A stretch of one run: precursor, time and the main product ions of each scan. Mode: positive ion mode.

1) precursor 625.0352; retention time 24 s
Peak m/z|Intensity
477.989|4
540.006|11
558.017|4
622.029|100
623.032|18

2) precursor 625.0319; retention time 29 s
Peak m/z|Intensity
477.989|5
540.006|12
558.017|4
622.029|100
623.031|18

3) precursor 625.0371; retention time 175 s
Peak m/z|Intensity
477.989|4
540.006|11
622.030|100
623.032|18

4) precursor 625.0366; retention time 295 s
Peak m/z|Intensity
477.988|4
540.006|11
558.015|4
622.029|100
623.031|18

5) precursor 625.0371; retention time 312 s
Peak m/z|Intensity
477.989|5
540.005|11
558.016|4
622.029|100
623.032|19

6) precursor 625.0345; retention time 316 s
Peak m/z|Intensity
477.989|4
540.006|10
558.017|4
622.029|100
623.032|17

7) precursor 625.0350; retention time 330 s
Peak m/z|Intensity
477.990|4
540.006|11
622.029|100
623.032|18

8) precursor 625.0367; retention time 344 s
Peak m/z|Intensity
477.989|4
540.006|11
622.029|100
623.032|18

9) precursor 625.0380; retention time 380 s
Peak m/z|Intensity
477.989|4
540.005|11
622.029|100
623.032|17

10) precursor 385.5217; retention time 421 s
Peak m/z|Intensity
149.012|4
149.048|6
167.056|10
207.029|9
223.061|51
225.042|100
226.045|5
281.053|8
283.029|6
299.061|46

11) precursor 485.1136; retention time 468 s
Peak m/z|Intensity
225.050|6
485.112|100

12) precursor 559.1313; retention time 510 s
Peak m/z|Intensity
73.047|1
168.060|1
223.063|7
224.064|3
225.052|5
226.044|3
227.040|4
268.995|1
281.051|2
283.047|1
285.010|4
286.008|2
287.008|3
288.005|1
299.059|3
300.064|3
301.058|6
302.059|1
303.017|1
355.071|4
356.068|2
357.070|8
358.068|4
373.090|2
375.080|1
559.130|100

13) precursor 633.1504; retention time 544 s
Peak m/z|Intensity
223.064|8
224.065|3
225.048|5
225.060|5
226.045|3
227.039|2
283.047|2
285.010|5
286.008|2
287.006|4
299.062|7
300.064|3
301.057|6
343.014|1
355.069|9
356.070|8
357.068|17
358.063|4
359.029|2
359.066|2
360.026|2
361.026|4
371.102|2
372.099|2
373.103|3
374.092|1
431.085|2
633.150|100

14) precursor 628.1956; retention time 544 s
Peak m/z|Intensity
73.047|5
91.057|5
149.044|7
167.053|7
223.062|52
224.063|9
225.043|21
266.997|6
281.050|11
285.009|38
286.009|9
287.008|5
297.081|7
299.062|49
300.063|14
301.057|7
341.018|7
355.070|100
356.070|34
357.068|20
358.069|5
359.027|23
360.030|6
361.025|6
371.100|23
372.102|7
373.086|6
429.088|9

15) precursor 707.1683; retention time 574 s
Peak m/z|Intensity
73.047|2
167.055|3
223.063|9
224.063|3
225.048|3
227.038|2
281.051|3
285.011|4
286.010|4
287.008|3
299.060|6
300.063|4
301.059|6
341.016|2
343.017|2
355.069|10
356.071|8
357.067|13
358.071|4
359.030|5
360.029|3
361.024|5
371.099|3
372.101|2
373.097|3
429.087|2
431.086|3
707.168|100

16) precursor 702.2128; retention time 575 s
Peak m/z|Intensity
149.043|8
167.055|12
223.064|52
224.064|10
225.043|20
266.998|5
281.051|11
285.009|32
286.013|5
287.007|7
297.082|12
299.061|50
300.062|16
301.059|6
341.018|11
355.069|100
356.069|37
357.069|22
359.029|48
360.029|12
361.027|6
371.101|26
372.100|11
373.089|7
429.090|23
430.090|12
431.086|5
445.120|7

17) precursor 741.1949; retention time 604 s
Peak m/z|Intensity
73.048|12
91.057|11
147.066|9
149.044|28
167.055|44
221.086|11
225.043|24
239.095|31
240.094|5
266.999|7
281.051|12
285.011|9
299.061|100
300.062|23
301.063|10
341.015|6
344.976|13
345.974|10
355.067|12
356.071|7
359.028|49
360.028|17
361.027|14
415.034|24
416.041|11
417.030|5
418.988|5
429.092|11

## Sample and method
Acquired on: impact
Method: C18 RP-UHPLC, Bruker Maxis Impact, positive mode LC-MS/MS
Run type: blank
